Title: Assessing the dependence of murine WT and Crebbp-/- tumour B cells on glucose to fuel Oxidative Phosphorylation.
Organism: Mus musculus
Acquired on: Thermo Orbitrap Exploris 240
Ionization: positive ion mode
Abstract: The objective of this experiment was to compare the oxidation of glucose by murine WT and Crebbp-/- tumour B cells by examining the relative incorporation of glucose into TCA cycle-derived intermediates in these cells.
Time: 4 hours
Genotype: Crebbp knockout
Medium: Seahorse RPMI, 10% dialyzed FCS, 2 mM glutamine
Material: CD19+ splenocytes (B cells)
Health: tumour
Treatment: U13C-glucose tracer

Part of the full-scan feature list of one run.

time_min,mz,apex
1.94,84.510,1.4e5
1.94,510.356,7.9e4
1.94,745.558,5.1e4
1.94,612.858,4.9e4
1.94,778.575,4.6e4
1.96,96.045,1.6e5
1.96,754.575,5.9e4
1.98,388.342,9.4e4
1.99,123.055,4.7e5
1.99,198.052,1.3e5
1.99,174.112,6.2e4
1.99,186.222,6.0e4
2.01,303.114,6.0e4
2.01,171.186,4.6e4
2.02,298.097,1.3e5
2.05,123.055,7.2e5
2.05,119.090,5.0e4
2.07,212.034,1.1e5
2.07,616.288,5.8e4
2.11,246.170,4.7e4
2.15,295.227,5.0e4
2.18,338.342,4.9e4
2.18,434.039,4.9e4
2.21,627.116,5.0e4
2.27,299.258,5.1e4
2.30,425.362,9.4e4
2.32,255.232,8.2e4
2.32,277.199,5.4e4
2.33,286.238,6.7e4
2.33,239.164,5.6e4
2.33,283.263,5.1e4
2.35,267.195,6.2e4
2.38,85.076,9.0e5
2.38,103.087,5.8e5
2.38,101.071,2.6e5
2.38,182.085,7.3e4
2.38,227.200,7.0e4
2.38,250.209,7.0e4
2.38,209.154,6.7e4
2.38,330.264,5.0e4
2.39,98.071,7.0e5
2.39,360.181,1.1e5
2.39,406.222,7.0e4
2.39,211.133,6.7e4
2.39,251.201,5.8e4
2.41,343.154,1.4e5
2.41,232.112,1.2e5
2.41,312.326,1.0e5
2.41,104.107,8.9e4
2.41,251.091,6.9e4
2.41,117.102,6.0e4
2.41,198.052,4.9e4
2.42,255.196,1.2e5
2.42,241.180,1.2e5
2.42,227.164,1.1e5
2.42,283.227,8.2e4
2.42,316.069,5.6e4
2.42,426.241,5.5e4
2.42,283.190,4.7e4
2.44,137.107,5.0e5
2.44,151.123,1.9e5
2.44,163.075,1.4e5
2.44,213.148,1.1e5
2.44,482.405,1.0e5
2.44,213.185,6.3e4
2.44,225.185,5.8e4
2.44,420.332,4.8e4
2.45,101.071,7.7e5
2.45,228.196,4.6e5
2.45,74.060,4.6e5
2.45,83.060,2.7e5
2.45,99.055,2.2e5
2.45,165.147,2.1e5
2.45,97.076,1.9e5
2.45,126.103,1.8e5
2.45,140.082,1.4e5
2.45,87.055,9.2e4
2.45,197.154,6.1e4
2.45,229.143,5.4e4
2.45,496.421,5.0e4
2.45,285.185,4.7e4
2.47,332.149,1.4e5
2.47,269.211,1.2e5
2.47,526.432,8.9e4
2.47,758.222,8.3e4
2.47,211.169,7.7e4
2.47,452.395,7.7e4
2.47,258.206,6.9e4
2.47,337.184,6.9e4
2.47,189.139,6.6e4
2.47,119.070,5.3e4
2.47,295.150,4.8e4
2.48,257.150,6.4e5
2.48,178.159,3.7e5
2.48,388.197,1.8e5
2.48,350.327,1.2e5
2.48,239.149,1.1e5
2.48,315.123,1.1e5
2.48,257.165,1.0e5
2.48,421.233,1.0e5
